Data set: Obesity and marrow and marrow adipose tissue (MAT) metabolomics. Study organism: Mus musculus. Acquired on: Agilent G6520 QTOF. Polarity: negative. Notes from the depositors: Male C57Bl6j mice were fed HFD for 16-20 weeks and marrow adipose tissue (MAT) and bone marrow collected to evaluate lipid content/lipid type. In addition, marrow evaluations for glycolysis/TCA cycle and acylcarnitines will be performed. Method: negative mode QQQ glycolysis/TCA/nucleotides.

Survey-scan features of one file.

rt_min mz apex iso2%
6.20 997.318 1.2e3 -
6.20 877.491 1.1e3 -
6.20 1176.155 9.7e2 -
6.20 705.582 9.4e2 -
6.20 550.777 9.0e2 -
6.22 967.307 1.1e3 -
6.22 201.050 1.0e3 -
6.22 742.458 1.0e3 -
6.22 1055.309 1.0e3 -
6.22 1083.305 1.0e3 -
6.24 546.634 1.3e3 -
6.24 878.448 9.7e2 -
6.25 320.938 1.4e3 -
6.25 262.974 1.1e3 -
6.25 179.054 9.9e2 -
6.27 1024.274 1.9e3 -
6.27 832.425 9.4e2 -
6.27 246.980 8.3e2 -
6.29 366.754 1.2e3 -
6.29 848.493 1.2e3 -
6.29 1081.318 8.3e2 -
6.30 660.544 1.2e3 -
6.30 1177.168 1.2e3 -
6.30 664.556 1.1e3 -
6.30 274.878 8.7e2 -
6.32 550.639 2.0e3 -
6.32 548.641 1.9e3 -
6.32 424.712 1.9e3 -
6.32 776.460 1.8e3 -
6.32 614.568 1.1e3 -
6.32 836.416 1.1e3 -
6.32 772.477 1.0e3 -
6.32 612.592 8.8e2 -
6.34 1113.272 1.5e3 -
6.34 1149.172 1.2e3 -
6.34 846.542 1.0e3 -
6.34 706.526 8.6e2 -
6.35 250.835 3.1e3 -
6.35 885.452 1.0e3 -
6.35 878.427 9.1e2 -
6.35 842.428 8.7e2 -
6.35 292.846 8.4e2 -
6.35 530.676 8.2e2 -
6.37 604.589 1.4e3 -
6.37 1055.298 1.2e3 -
6.37 272.880 9.7e2 -
6.37 1022.397 9.2e2 -
6.39 1085.235 1.9e3 -
6.39 598.593 1.8e3 -
6.39 881.459 1.5e3 -
6.39 784.470 1.3e3 -
6.39 731.562 1.2e3 -
6.39 1025.301 1.0e3 -
6.39 310.792 1.0e3 -
6.39 670.549 8.0e2 -
6.40 118.970 1.9e3 -
6.40 778.459 1.5e3 -
6.40 996.338 1.5e3 -
6.40 1111.295 1.3e3 -
6.40 660.547 1.2e3 -
6.40 782.470 1.2e3 -
6.40 791.464 1.2e3 -
6.40 374.766 1.1e3 -
6.40 878.451 1.0e3 -
6.40 430.726 9.7e2 -
6.40 772.467 9.4e2 -
6.40 340.927 8.4e2 -
6.40 368.750 8.3e2 -
6.40 161.994 8.1e2 -
6.40 1010.289 8.0e2 -
6.42 732.476 2.6e3 -
6.42 732.547 1.7e3 -
6.42 906.470 1.4e3 -
6.42 1052.340 8.3e2 -
6.44 426.709 2.1e3 -
6.44 646.544 1.9e3 -
6.44 1136.353 1.2e3 -
6.44 550.771 1.2e3 -
6.44 732.626 1.1e3 -
6.44 675.587 1.0e3 -
6.44 784.607 9.5e2 -
6.44 962.473 9.0e2 -
6.44 1006.290 8.7e2 -
6.44 175.042 8.2e2 -
6.44 866.543 8.2e2 -
6.44 1052.322 8.1e2 -
6.45 672.679 1.3e3 -
6.45 1112.257 1.2e3 -
6.45 314.809 1.1e3 -
6.45 1141.239 9.0e2 -
6.47 829.403 9.1e2 -
6.49 432.724 1.4e3 -
6.49 1083.298 1.3e3 -
6.49 1080.371 1.2e3 -
6.49 780.466 1.2e3 -
6.49 1066.903 1.1e3 -
6.49 877.491 1.1e3 -
6.49 498.810 9.8e2 -
6.49 422.716 9.6e2 -
6.49 130.051 9.5e2 -
